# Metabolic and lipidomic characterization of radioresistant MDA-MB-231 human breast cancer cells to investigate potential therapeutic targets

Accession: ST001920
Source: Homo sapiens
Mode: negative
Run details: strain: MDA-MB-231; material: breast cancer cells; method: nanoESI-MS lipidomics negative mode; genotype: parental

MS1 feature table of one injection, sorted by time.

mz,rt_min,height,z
805.6,1.44,3.2e3,-
805.9,1.44,2.7e3,-
762.7,1.44,2.5e3,-
862.6,1.44,2.5e3,-
1014.9,1.44,2.5e3,-
721.5,1.44,2.4e3,-
581.5,1.44,2.4e3,-
776.7,1.44,2.3e3,-
778.5,1.44,2.3e3,1
484.4,1.44,2.2e3,-
865.6,1.44,2.1e3,-
642.4,1.44,2.0e3,-
592.3,1.44,4.9e3,-
509.4,1.44,4.5e3,-
576.1,1.44,4.3e3,-
600.0,1.44,3.7e3,-
1040.5,1.44,3.6e3,1
540.2,1.44,3.5e3,-
533.2,1.44,3.1e3,-
569.0,1.44,3.1e3,-
719.7,1.44,3.1e3,-
750.7,1.44,2.8e3,1
1064.9,1.44,2.7e3,-
639.3,1.44,2.7e3,-
624.4,1.44,2.6e3,-
1036.5,1.44,2.5e3,-
623.3,1.44,2.4e3,-
598.7,1.44,2.4e3,-
812.6,1.44,2.4e3,1
612.4,1.44,5.0e3,-
590.3,1.44,3.9e3,-
597.2,1.44,3.8e3,-
762.5,1.44,3.5e3,-
1042.6,1.44,3.4e3,1
1062.7,1.44,3.3e3,1
810.7,1.44,3.2e3,1
1066.1,1.44,3.1e3,-
551.8,1.44,2.7e3,-
642.1,1.44,2.6e3,-
774.5,1.44,2.5e3,-
716.6,1.44,2.5e3,-
553.2,1.44,2.4e3,-
774.8,1.44,2.3e3,-
721.7,1.44,2.2e3,-
778.6,1.44,2.1e3,1
846.6,1.44,2.1e3,-
567.3,1.44,4.8e3,-
537.9,1.44,4.4e3,-
863.8,1.44,4.2e3,-
609.8,1.44,4.1e3,-
618.3,1.44,3.1e3,-
1068.2,1.44,3.0e3,1
1061.7,1.44,2.6e3,-
750.6,1.44,2.5e3,-
549.0,1.44,2.4e3,-
1039.5,1.44,2.3e3,-
635.2,1.44,2.1e3,-
616.3,1.45,5.4e3,-
613.1,1.45,4.2e3,-
883.6,1.45,3.8e3,-
606.6,1.45,3.7e3,-
1041.1,1.45,2.8e3,1
816.5,1.45,2.8e3,1
510.4,1.45,2.7e3,-
630.3,1.45,2.3e3,-
807.6,1.45,5.3e3,-
616.1,1.45,5.1e3,-
583.5,1.45,5.1e3,-
598.4,1.45,3.1e3,-
621.1,1.45,2.6e3,-
599.6,1.45,2.4e3,-
1068.1,1.45,2.2e3,-
1030.5,1.45,2.0e3,-
550.3,1.45,4.4e3,-
607.2,1.45,4.1e3,-
631.1,1.45,2.8e3,-
620.1,1.45,2.6e3,-
746.6,1.45,2.5e3,-
1012.7,1.45,2.4e3,-
624.1,1.45,2.3e3,-
842.4,1.45,2.2e3,-
1060.5,1.45,2.2e3,-
612.1,1.45,5.3e3,-
886.7,1.45,4.9e3,-
558.6,1.45,4.8e3,-
888.6,1.45,4.4e3,1
617.2,1.45,3.8e3,-
576.2,1.45,3.7e3,-
589.1,1.45,3.5e3,-
632.0,1.45,3.0e3,-
804.8,1.45,2.5e3,-
821.7,1.45,2.1e3,-
1015.6,1.45,2.1e3,-
628.3,1.45,2.0e3,-
629.3,1.45,2.0e3,-
568.4,1.45,5.4e3,-
808.5,1.45,5.2e3,1
818.2,1.45,4.4e3,-
861.6,1.45,4.2e3,1
784.0,1.45,3.2e3,-
